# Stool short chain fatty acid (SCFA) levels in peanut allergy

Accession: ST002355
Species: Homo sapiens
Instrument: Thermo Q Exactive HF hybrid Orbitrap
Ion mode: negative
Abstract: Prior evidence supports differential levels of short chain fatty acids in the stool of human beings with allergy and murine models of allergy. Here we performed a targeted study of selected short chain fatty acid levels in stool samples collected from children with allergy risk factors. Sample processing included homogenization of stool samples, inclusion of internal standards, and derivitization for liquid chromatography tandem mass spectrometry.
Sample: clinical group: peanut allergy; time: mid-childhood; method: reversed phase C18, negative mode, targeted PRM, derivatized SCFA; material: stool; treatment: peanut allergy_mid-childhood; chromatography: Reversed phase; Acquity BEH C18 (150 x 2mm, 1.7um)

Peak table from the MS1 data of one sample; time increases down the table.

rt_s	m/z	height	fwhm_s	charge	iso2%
591	283.1371	6.9e3	5	-	-
591	327.9736	6.4e3	2	-	-
591	328.1832	6.6e3	6	-	-
592	463.1382	1.1e4	14	-	-
592	396.1539	1.0e4	10	-	-
592	272.0951	9.9e3	3	-	-
592	420.9065	6.9e3	13	-	-
592	355.1946	6.7e3	11	-	-
592	275.9057	6.2e3	4	-	-
592	271.0854	1.2e4	3	-	-
592	368.9764	8.1e3	3	-	-
592	365.8885	7.5e3	3	-	-
592	165.9296	6.2e3	2	-	-
592	174.9973	8.4e3	1	-	-
592	162.0186	7.1e3	12	-	-
592	164.0455	6.6e3	3	-	-
592	338.0756	2.3e4	3	-	-
592	174.9137	1.6e4	22	-	-
592	366.9787	1.2e4	4	-	-
592	178.8143	7.3e3	9	-	-
593	439.1405	1.8e4	7	-	-
593	265.0304	6.6e3	7	-	-
593	373.9049	6.6e3	1	-	-
594	325.1658	2.7e4	5	-	-
594	182.9205	8.2e3	28	-	-
594	431.2283	7.8e3	3	-	-
594	385.1219	7.5e3	9	-	-
594	379.1759	1.5e4	4	-	-
594	273.1705	8.2e3	3	-	-
594	175.0602	6.3e3	2	-	-
594	185.0422	6.3e3	3	-	-
595	310.1234	1.7e4	3	-	-
595	381.1916	1.5e4	5	-	-
595	285.1705	6.3e3	5	-	-
595	264.1180	2.0e4	3	-	-
595	327.1134	1.2e4	3	-	-
595	385.1325	1.8e4	4	-	-
595	199.8987	1.1e4	43	-	-
596	335.1861	8.9e3	4	-	-
596	174.9959	1.5e4	8	-	-
596	336.8556	7.0e3	3	-	-
596	312.1354	2.1e4	6	-	-
596	379.1194	1.5e4	4	-	-
596	215.1646	8.2e3	6	-	-
596	310.8617	7.9e3	34	-	-
596	235.9897	7.4e3	9	-	-
596	365.8886	7.2e3	3	-	-
597	339.9083	7.3e3	8	-	-
597	197.9223	6.5e3	19	-	-
597	250.1445	8.9e3	32	-	-
597	257.1755	8.6e3	8	-	-
597	261.0989	8.5e3	3	-	-
597	307.1045	8.4e3	2	-	-
597	425.1618	6.6e3	4	-	-
597	313.1750	6.6e3	4	-	-
597	403.8781	6.3e3	3	-	-
597	328.1301	1.4e4	4	-	-
597	294.8850	1.1e4	50	-	-
597	391.1259	8.3e3	2	-	-
597	253.9032	7.8e3	10	-	-
597	346.1585	7.1e3	2	-	-
598	331.0793	1.7e4	2	-	-
598	458.8613	6.4e3	3	-	-
598	295.1371	6.3e3	7	-	-
598	190.9475	1.3e4	2	-	-
598	374.1354	8.3e3	1	-	-
598	159.9380	6.5e3	10	-	-
598	383.2073	1.1e4	3	-	-
598	319.1135	1.1e4	3	-	-
599	345.1703	1.2e4	4	-	-
599	219.8448	7.7e3	11	-	-
599	314.9236	6.8e3	8	-	-
599	399.0003	6.7e3	2	-	-
599	375.1810	2.6e4	3	1	-
599	326.9036	1.1e4	49	-	-
599	169.8327	1.0e4	22	-	-
599	243.9556	7.6e3	18	-	-
599	273.1342	7.6e3	5	-	-
599	345.1550	3.3e4	5	-	-
599	307.0867	9.2e3	3	-	-
599	170.8322	8.5e3	30	-	-
599	400.9090	8.4e3	4	-	-
599	168.8352	6.7e3	1	-	-
599	367.9061	6.3e3	2	-	-
599	397.1629	1.8e4	3	-	-
599	267.1435	1.7e4	15	-	-
599	370.0823	1.3e4	3	-	-
599	353.0922	9.8e3	2	-	-
599	310.1560	8.7e3	43	-	-
599	283.1370	6.5e3	2	-	-
600	267.1058	6.7e3	4	-	-
600	356.9237	9.3e3	37	-	-
600	365.8886	7.7e3	3	-	-
600	178.8143	6.6e3	2	-	-
600	297.2427	2.6e4	9	1	-
600	219.9494	8.2e3	19	-	-
600	379.2335	6.9e3	5	-	-
601	256.9386	6.8e3	9	-	-
601	223.9014	9.4e3	43	-	-
601	243.1233	9.0e3	56	-	-
601	373.1688	6.8e3	3	-	-
601	344.2287	1.2e4	3	-	-
601	373.1494	1.0e4	14	-	-
601	180.9287	9.0e3	31	-	-
601	435.1234	7.5e3	4	-	-
601	243.1597	7.5e3	3	-	-
601	247.8897	6.6e3	6	-	-
602	382.8610	6.4e3	2	-	-
602	313.1749	7.2e3	9	-	-
602	461.1226	9.9e3	7	-	-
602	179.9017	7.9e3	27	-	-
602	420.8409	9.5e3	72	-	-
603	297.0609	3.3e4	7	-	-
603	210.0956	3.0e4	5	-	-
603	414.1165	2.8e4	3	-	-
603	285.1260	1.0e4	8	-	-
603	387.1482	7.5e3	4	-	-
603	198.9217	6.8e3	3	-	-
603	274.8854	6.8e3	8	-	-
603	382.1383	6.7e3	3	-	-
603	181.9310	6.3e3	3	-	-
603	367.1461	1.1e4	25	-	-
603	371.1062	8.1e3	3	-	-
604	188.9506	2.9e4	11	-	-
604	174.9959	1.3e4	6	-	-
604	417.1116	1.0e4	48	-	-
604	376.2007	9.7e3	3	-	-
604	385.1219	8.3e3	16	-	-
604	292.9868	7.9e3	6	-	-
604	244.9849	6.6e3	20	-	-
604	297.2446	3.3e4	2	1	-
604	217.9275	1.7e4	4	-	-
604	338.8253	1.7e4	6	-	-
604	181.0158	8.6e3	11	-	-
604	235.9898	7.5e3	4	-	-
604	243.9557	6.9e3	5	-	-
604	193.9313	6.3e3	3	-	-
604	297.0632	3.1e4	2	-	-
604	215.9295	2.1e4	3	-	-
604	190.9479	1.8e4	9	-	-
604	365.8885	8.5e3	3	-	-
604	339.9083	8.2e3	2	-	-
604	257.1755	7.2e3	5	-	-
604	239.9346	6.2e3	3	-	-
605	339.1444	1.7e4	7	-	-
605	397.0778	1.7e4	26	-	-
605	450.1177	1.1e4	16	-	-
605	257.1391	1.1e4	14	-	-
605	246.0726	9.3e3	4	-	-
605	430.8602	8.3e3	13	-	-
605	279.0847	6.4e3	5	-	-
605	351.1234	3.1e4	3	1	-
605	423.0989	2.8e4	45	1	40
605	165.0425	1.8e4	4	-	-
605	340.8232	3.2e4	4	-	-
605	330.0840	2.7e4	3	-	-
605	342.8210	1.7e4	4	-	-
605	341.0945	9.8e3	2	-	-
606	423.1457	2.9e4	4	1	-
606	283.1007	1.2e4	6	-	-
606	398.8861	9.8e3	70	-	-
606	491.1330	7.2e3	4	-	-
606	297.2421	3.2e4	4	-	-
606	227.0416	2.1e4	3	-	-
606	395.1296	1.2e4	23	-	-
606	462.2066	1.2e4	3	-	-
606	393.0799	1.1e4	3	-	-
606	388.8909	8.4e3	41	-	-
606	328.8940	7.2e3	4	-	-
606	344.1252	6.5e3	5	-	-
606	428.1139	1.4e4	21	-	-
606	316.8963	7.3e3	3	-	-
606	267.1059	6.5e3	6	-	-
606	173.1173	6.4e3	3	-	-
607	338.1911	2.0e4	2	-	-
607	356.1149	1.7e4	18	-	-
607	340.1302	7.7e3	3	-	-
607	413.1168	6.7e3	2	-	-
607	371.1894	2.1e4	4	-	-
607	488.0806	1.7e4	27	-	-
607	337.8887	6.4e3	2	-	-
607	339.1267	2.9e4	4	-	-
607	196.9460	1.3e4	41	-	-
607	335.1722	1.2e4	3	-	-
607	445.0834	9.4e3	38	-	-
607	159.9807	7.6e3	7	-	-
607	464.8781	6.9e3	10	-	-
607	381.1916	6.5e3	1	-	-
607	228.9597	6.4e3	12	-	-
608	434.1309	2.9e4	20	-	-
608	473.2517	9.8e3	2	-	-
608	401.1224	9.7e3	14	-	-
608	199.9389	6.5e3	2	-	-
608	309.1703	1.9e4	5	-	-
608	437.0704	1.4e4	23	-	-
608	491.0863	1.3e4	22	-	-
608	431.1319	7.6e3	2	-	-
608	283.1370	7.2e3	7	-	-
608	357.1083	2.9e4	29	1	-
608	495.0981	2.5e4	41	-	-
608	203.0556	8.0e3	6	-	-
608	200.1284	8.0e3	4	-	-
608	435.1232	6.7e3	3	-	-
608	244.9850	6.5e3	6	-	-
608	289.0902	3.0e4	4	1	-
608	393.1529	2.0e4	3	-	-
608	405.2642	1.9e4	2	-	-
608	460.0858	1.5e4	21	-	-
608	415.1349	1.2e4	4	-	-
608	369.1738	8.4e3	16	-	-
608	400.9090	6.9e3	9	-	-
608	383.1240	6.7e3	2	-	-
608	411.8544	6.5e3	1	-	-
609	169.0859	1.3e4	7	-	-
609	347.1472	1.9e4	3	-	-
609	309.1164	1.1e4	2	-	-
609	365.8886	7.3e3	2	-	-
609	190.9473	7.1e3	2	-	-
609	274.9600	6.7e3	6	-	-
609	297.2455	3.1e4	7	-	-
609	187.9409	6.2e3	6	-	-
610	165.0546	2.3e4	11	-	-
610	243.9556	7.0e3	9	-	-
610	317.1079	6.5e3	2	-	-
610	301.0571	1.5e4	3	-	-
610	411.1331	9.8e3	20	-	-
610	423.2863	8.5e3	2	-	-
610	435.1233	7.8e3	2	-	-
610	325.9007	7.2e3	2	-	-
610	228.9935	6.5e3	3	-	-
610	215.1646	1.5e4	3	-	-
610	417.0819	9.9e3	24	-	-
610	256.1914	6.4e3	1	-	-
611	227.1283	7.7e3	17	-	-
611	174.0010	6.5e3	15	-	-
611	267.1058	6.6e3	4	-	-
611	297.0614	3.1e4	9	-	-
611	443.0954	9.4e3	2	-	-
611	219.9494	9.0e3	8	-	-
611	342.9471	6.9e3	16	-	-
611	316.8964	7.3e3	5	-	-
612	269.0526	1.2e4	3	-	-
612	339.9081	8.9e3	3	-	-
612	203.0555	7.7e3	2	-	-
612	271.1912	1.4e4	10	-	-
612	451.2699	1.1e4	2	-	-
612	232.9313	1.0e4	80	-	-
612	444.8908	8.1e3	7	-	-
612	389.8914	6.7e3	2	-	-
612	285.0800	6.4e3	8	-	-
613	299.1319	2.5e4	3	-	-
613	174.9137	1.4e4	10	-	-
613	381.1142	8.6e3	36	-	-
613	235.8607	8.1e3	34	-	-
613	399.1786	7.0e3	2	-	-
613	237.0764	6.9e3	2	-	-
613	201.0761	6.3e3	2	-	-
613	205.0863	1.0e4	10	-	-
613	154.9894	6.4e3	2	-	-
613	331.1912	3.1e4	3	1	-
613	385.8796	7.6e3	4	-	-
614	287.1864	1.5e4	2	-	-
614	400.9089	8.0e3	21	-	-
614	218.9337	6.6e3	16	-	-
614	215.0092	1.7e4	1	-	-
614	401.1868	1.5e4	3	-	-
614	263.8891	7.4e3	24	-	-
614	443.1057	6.8e3	1	-	-
614	374.1676	1.3e4	2	-	-
614	342.8725	6.7e3	6	-	-
614	403.8781	6.4e3	7	-	-
615	161.0345	1.6e4	3	-	-
615	449.1226	1.5e4	4	-	-
615	461.1227	7.3e3	6	-	-
615	394.1384	6.6e3	7	-	-
615	335.1723	2.2e4	3	-	-
615	371.1062	7.7e3	4	-	-
616	329.1593	2.1e4	11	-	-
616	423.1821	1.5e4	14	-	-
616	217.9622	1.4e4	3	-	-
616	200.1284	1.1e4	36	-	-
616	323.1497	9.0e3	5	-	-
616	357.1907	7.1e3	12	-	-
616	369.9053	6.9e3	2	-	-
616	382.8611	6.3e3	4	-	-
616	264.1179	1.6e4	3	-	-
616	310.1235	1.2e4	3	-	-
616	316.8907	1.2e4	2	-	-
616	337.2018	8.4e3	3	-	-
616	339.9088	6.6e3	2	-	-
616	292.9868	6.6e3	8	-	-
616	197.9223	6.4e3	5	-	-
616	203.0556	6.4e3	4	-	-
616	381.0878	9.4e3	3	-	-
616	327.1133	8.0e3	2	-	-
616	256.8459	6.8e3	3	-	-
617	370.1630	1.1e4	3	-	-
617	185.0810	8.2e3	53	-	-
617	156.0655	7.1e3	2	-	-
617	489.1926	6.9e3	1	-	-
617	159.9808	6.4e3	4	-	-
617	305.0816	2.3e4	3	-	-
617	318.0920	1.8e4	3	-	-
617	388.8781	6.9e3	13	-	-
617	359.1706	1.1e4	7	-	-
617	215.0918	8.0e3	56	-	-
618	285.1705	1.4e4	4	-	-
618	187.1330	1.4e4	8	-	-
618	166.0499	2.9e4	21	-	-
618	297.2433	2.4e4	14	-	-
618	213.0146	1.3e4	38	-	-
618	313.1114	6.6e3	5	-	-
618	229.9005	7.1e3	46	-	-
618	179.9017	6.9e3	23	-	-
618	244.1538	6.6e3	10	-	-
618	322.9040	6.6e3	11	-	-
618	281.1366	1.7e4	5	-	-
618	323.1148	1.5e4	2	-	-
618	246.1635	7.0e3	6	-	-
618	365.8887	6.7e3	2	-	-
618	240.1258	6.2e3	10	-	-
619	357.1551	2.4e4	5	-	-
619	259.1547	8.3e3	7	-	-
619	349.1242	7.5e3	4	-	-
619	425.1632	2.2e4	4	-	-
619	414.1531	1.1e4	3	-	-
619	482.1406	7.3e3	3	-	-
619	455.1218	1.9e4	4	1	39
619	425.1250	1.2e4	13	-	-
619	159.9380	6.5e3	13	-	-
620	269.1392	1.3e4	8	-	-
620	444.8907	7.0e3	38	-	-
620	203.0556	7.2e3	7	-	-
620	219.8447	6.7e3	9	-	-
620	382.8610	6.5e3	8	-	-
620	314.9236	6.5e3	21	-	-
621	315.1598	2.3e4	3	-	-
621	215.1646	1.8e4	5	-	-
621	411.1862	1.1e4	4	-	-
621	187.8727	7.4e3	6	-	-
621	253.1441	7.1e3	7	-	-
621	379.2335	6.4e3	1	-	-
621	215.0507	1.8e4	6	-	-
621	327.2172	8.6e3	4	-	-
621	329.2330	7.0e3	3	-	-
621	189.9202	6.5e3	2	-	-
621	255.1598	6.5e3	10	-	-
622	361.1653	1.2e4	3	-	-
622	287.2226	1.2e4	14	-	-
622	461.1227	9.0e3	4	-	-
622	261.9188	7.2e3	4	-	-
622	283.1369	7.0e3	3	-	-
622	353.1425	2.3e4	10	1	-
622	337.1841	7.4e3	9	-	-
622	254.9052	6.9e3	3	-	-
622	239.1283	6.6e3	2	-	-
622	439.1405	6.3e3	15	-	-
622	430.8601	8.6e3	26	-	-
622	217.1438	8.2e3	8	-	-
622	394.1384	6.3e3	3	-	-
622	299.1595	3.2e4	2	-	-
622	339.1809	1.1e4	4	-	-
622	285.2068	8.7e3	3	-	-
622	343.1750	7.9e3	8	-	-
622	274.8854	6.7e3	17	-	-
623	486.2354	2.8e4	3	1	-
623	440.2299	2.1e4	2	-	-
623	366.8744	8.5e3	50	-	-
623	385.8795	7.9e3	32	-	-
623	316.8965	6.6e3	5	-	-
623	379.0793	1.1e4	3	-	-
623	488.1170	6.3e3	2	-	-
623	297.1166	6.9e3	2	-	-
623	267.1434	6.6e3	4	-	-
623	247.8897	6.3e3	5	-	-
624	369.9052	7.2e3	8	-	-
624	271.1912	7.5e3	4	-	-
625	313.1750	1.0e4	18	-	-
625	394.8912	7.1e3	11	-	-
625	327.2171	9.5e3	8	-	-
625	365.8886	7.5e3	2	-	-
625	309.8562	7.2e3	14	-	-
625	385.9385	7.2e3	8	-	-
625	377.1401	8.7e3	17	-	-
625	430.9278	6.6e3	2	-	-
625	425.0958	6.4e3	3	-	-
625	341.1955	6.9e3	4	-	-
626	484.2198	1.2e4	3	-	-
626	397.2226	1.1e4	4	-	-
626	297.0646	8.5e3	12	-	-
626	265.1418	7.6e3	3	-	-
626	209.9346	7.1e3	3	-	-
626	243.9556	6.8e3	3	-	-
627	283.1549	1.0e4	5	-	-
627	174.9153	7.3e3	7	-	-
627	351.2174	1.0e4	3	-	-
627	292.9866	8.0e3	6	-	-
627	334.1202	3.2e4	3	-	-
627	299.1859	2.3e4	8	-	-
627	325.0820	1.8e4	3	-	-
